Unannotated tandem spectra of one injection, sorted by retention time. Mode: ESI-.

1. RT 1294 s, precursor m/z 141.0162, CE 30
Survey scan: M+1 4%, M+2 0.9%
strong (>30%): 59.0127
medium (5-30%): 52.0640 87.8699 88.0917 91.9315 119.9792 131.8997 133.1148

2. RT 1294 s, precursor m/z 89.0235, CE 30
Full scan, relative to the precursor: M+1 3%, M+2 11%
strong (>30%): 89.0235
weak (<5%): 57.3703 57.7566 60.5805 87.0077

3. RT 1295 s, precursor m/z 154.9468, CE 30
strong (>30%): 59.0128
medium (5-30%): 154.9467
weak (<5%): 136.9360

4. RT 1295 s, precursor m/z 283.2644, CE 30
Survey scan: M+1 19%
strong (>30%): 283.2646
weak (<5%): 282.9552

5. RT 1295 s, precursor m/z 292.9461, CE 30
strong (>30%): 274.8810
medium (5-30%): 232.9245

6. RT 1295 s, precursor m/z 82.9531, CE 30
strong (>30%): 82.9532
weak (<5%): 66.9582

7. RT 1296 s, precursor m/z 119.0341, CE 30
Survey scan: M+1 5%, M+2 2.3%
strong (>30%): 51.0393 70.0899 92.9283 107.0591

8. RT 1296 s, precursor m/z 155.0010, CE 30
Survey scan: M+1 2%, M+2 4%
strong (>30%): 59.0128
weak (<5%): 58.9835 136.9360

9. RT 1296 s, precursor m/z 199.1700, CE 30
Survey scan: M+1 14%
strong (>30%): 199.1700
medium (5-30%): 199.1343
weak (<5%): 198.9541

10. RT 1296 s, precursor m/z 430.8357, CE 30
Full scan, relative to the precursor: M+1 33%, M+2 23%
strong (>30%): 412.8254

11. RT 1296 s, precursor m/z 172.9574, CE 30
strong (>30%): 154.9467
medium (5-30%): 172.9574

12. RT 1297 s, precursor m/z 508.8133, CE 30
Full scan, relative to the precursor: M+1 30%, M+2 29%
strong (>30%): 490.8024 508.8131
medium (5-30%): 412.8249
weak (<5%): 96.1258 227.1735 284.9853 300.0368

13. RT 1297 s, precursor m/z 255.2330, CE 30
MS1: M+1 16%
strong (>30%): 255.2332
weak (<5%): 154.9468 172.9573 236.8957

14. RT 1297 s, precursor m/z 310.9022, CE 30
strong (>30%): 274.8814 292.8920
weak (<5%): 232.9246

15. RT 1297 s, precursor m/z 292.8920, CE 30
strong (>30%): 274.8812
medium (5-30%): 232.9247 292.8918

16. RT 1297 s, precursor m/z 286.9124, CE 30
strong (>30%): 232.9246

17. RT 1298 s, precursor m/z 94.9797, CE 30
strong (>30%): 76.9691
medium (5-30%): 94.9797

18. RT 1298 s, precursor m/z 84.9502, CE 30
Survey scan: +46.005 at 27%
strong (>30%): 84.9503
weak (<5%): 68.9553

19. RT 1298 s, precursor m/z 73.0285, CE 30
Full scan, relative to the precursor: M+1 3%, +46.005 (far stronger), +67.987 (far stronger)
strong (>30%): 73.0285
weak (<5%): 61.9017

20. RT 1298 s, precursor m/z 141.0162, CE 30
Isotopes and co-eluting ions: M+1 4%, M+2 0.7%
strong (>30%): 59.0129
medium (5-30%): 51.0494 56.0358 112.0453 119.9817

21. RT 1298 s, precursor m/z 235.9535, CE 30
strong (>30%): 61.9873
weak (<5%): 217.9096

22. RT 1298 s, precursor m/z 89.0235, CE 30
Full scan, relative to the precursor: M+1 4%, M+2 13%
strong (>30%): 89.0235
weak (<5%): 55.9442 58.0628 82.9789 87.0078

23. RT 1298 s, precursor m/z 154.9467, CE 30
strong (>30%): 59.0128
medium (5-30%): 154.9467

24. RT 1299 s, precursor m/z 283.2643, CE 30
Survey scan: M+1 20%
strong (>30%): 283.2645
weak (<5%): 282.9529

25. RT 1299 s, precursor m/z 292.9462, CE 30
strong (>30%): 274.8812
medium (5-30%): 232.9247

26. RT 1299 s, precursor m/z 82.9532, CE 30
strong (>30%): 82.9533
weak (<5%): 66.9582

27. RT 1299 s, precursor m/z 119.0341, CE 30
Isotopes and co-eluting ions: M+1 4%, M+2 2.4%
strong (>30%): 50.2993 55.3338 66.6179 83.7488 88.6352 90.6194 92.8736

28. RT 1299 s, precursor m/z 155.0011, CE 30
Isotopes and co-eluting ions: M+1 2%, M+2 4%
strong (>30%): 59.0128
weak (<5%): 58.9835

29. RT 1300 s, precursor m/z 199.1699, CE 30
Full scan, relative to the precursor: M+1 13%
strong (>30%): 199.1701
medium (5-30%): 199.1343
weak (<5%): 198.9540 199.0976

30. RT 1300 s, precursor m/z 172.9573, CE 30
strong (>30%): 154.9467
medium (5-30%): 172.9574

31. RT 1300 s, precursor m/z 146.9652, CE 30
strong (>30%): 61.9873
medium (5-30%): 78.2301 89.7594 92.7368 99.4724 100.3805 107.2743 109.9254 128.3466 138.5368

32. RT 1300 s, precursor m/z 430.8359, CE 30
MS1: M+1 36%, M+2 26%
strong (>30%): 412.8253

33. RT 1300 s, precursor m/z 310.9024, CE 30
strong (>30%): 274.8812 292.8917
weak (<5%): 232.9245

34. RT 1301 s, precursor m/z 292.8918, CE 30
strong (>30%): 274.8812
medium (5-30%): 232.9246 292.8917

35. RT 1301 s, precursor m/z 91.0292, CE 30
strong (>30%): 91.0293
medium (5-30%): 50.0025
weak (<5%): 64.0182

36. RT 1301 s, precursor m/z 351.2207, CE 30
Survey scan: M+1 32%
strong (>30%): 116.9276 255.2331
medium (5-30%): 274.8809 292.8918 314.8733 332.8466
weak (<5%): 112.9796 152.9110 156.9698 174.8508 194.9068 243.9440

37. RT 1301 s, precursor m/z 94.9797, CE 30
strong (>30%): 76.9691 94.9797

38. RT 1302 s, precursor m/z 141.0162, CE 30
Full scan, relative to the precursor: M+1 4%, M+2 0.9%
strong (>30%): 59.0128
medium (5-30%): 51.1279 61.4509 65.3435 77.0311 104.5451 125.7760 126.9069

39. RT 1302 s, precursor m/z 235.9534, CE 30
strong (>30%): 61.9873
weak (<5%): 217.9093

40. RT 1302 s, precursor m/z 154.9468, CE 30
strong (>30%): 59.0128
medium (5-30%): 154.9467

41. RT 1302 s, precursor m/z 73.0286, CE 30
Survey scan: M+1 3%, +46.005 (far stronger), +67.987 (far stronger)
strong (>30%): 73.0285
weak (<5%): 50.9128

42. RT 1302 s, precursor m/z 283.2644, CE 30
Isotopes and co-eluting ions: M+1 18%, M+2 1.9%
strong (>30%): 283.2645

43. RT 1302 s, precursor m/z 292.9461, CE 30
strong (>30%): 274.8812
medium (5-30%): 232.9247

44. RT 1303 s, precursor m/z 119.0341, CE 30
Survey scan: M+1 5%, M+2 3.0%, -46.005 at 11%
strong (>30%): 83.8652 94.0291 98.1206 115.0418

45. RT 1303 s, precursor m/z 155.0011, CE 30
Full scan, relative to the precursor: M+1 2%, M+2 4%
strong (>30%): 59.0128

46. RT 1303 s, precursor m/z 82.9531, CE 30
strong (>30%): 82.9532
weak (<5%): 66.9582

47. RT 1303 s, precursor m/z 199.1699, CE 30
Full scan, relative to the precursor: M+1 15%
strong (>30%): 199.1700
weak (<5%): 198.9538 198.9855 199.0979 199.1342

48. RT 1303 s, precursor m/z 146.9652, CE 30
strong (>30%): 61.9874
medium (5-30%): 62.0309 63.0295 66.0217 81.1130 85.8788 87.0635 133.0705 136.1815

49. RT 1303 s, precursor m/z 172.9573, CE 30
strong (>30%): 154.9467
medium (5-30%): 172.9574

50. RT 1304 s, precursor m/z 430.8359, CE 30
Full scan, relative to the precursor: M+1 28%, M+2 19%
strong (>30%): 412.8255

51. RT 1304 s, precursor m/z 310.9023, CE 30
strong (>30%): 274.8812 292.8917
weak (<5%): 232.9247

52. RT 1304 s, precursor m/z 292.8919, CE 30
strong (>30%): 274.8811
medium (5-30%): 232.9246 292.8917

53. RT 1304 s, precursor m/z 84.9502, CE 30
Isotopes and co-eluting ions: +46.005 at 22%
strong (>30%): 84.9502
weak (<5%): 68.9552

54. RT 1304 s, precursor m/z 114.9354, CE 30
strong (>30%): 114.9355
weak (<5%): 75.9910 84.0657 97.9308

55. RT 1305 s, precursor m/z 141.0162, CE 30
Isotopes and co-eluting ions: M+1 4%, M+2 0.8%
strong (>30%): 59.0129
medium (5-30%): 55.9161 99.9890 113.9050 138.0976

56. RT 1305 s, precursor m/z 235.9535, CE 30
strong (>30%): 61.9874
weak (<5%): 217.9094

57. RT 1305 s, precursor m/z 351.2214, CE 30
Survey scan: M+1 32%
strong (>30%): 116.9277 255.2331
medium (5-30%): 274.8810 292.8910 332.8448
weak (<5%): 71.0812 146.1115 165.0295 269.2128 269.2492 314.8734

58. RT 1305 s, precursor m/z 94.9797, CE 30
strong (>30%): 76.9691
medium (5-30%): 94.9797

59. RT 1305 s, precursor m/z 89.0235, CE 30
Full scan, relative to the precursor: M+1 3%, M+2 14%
strong (>30%): 89.0235
weak (<5%): 51.9512 57.0470 71.0129

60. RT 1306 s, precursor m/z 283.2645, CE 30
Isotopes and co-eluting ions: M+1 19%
strong (>30%): 283.2645

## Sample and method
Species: Mus musculus
MS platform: Thermo Q Exactive HF-X Orbitrap
Genotype: wild type
Material: Liver
Method: HILIC negative mode
Treatment: fed (control)
Extract: acetonitrile/methanol/water 4/4/2
Sample: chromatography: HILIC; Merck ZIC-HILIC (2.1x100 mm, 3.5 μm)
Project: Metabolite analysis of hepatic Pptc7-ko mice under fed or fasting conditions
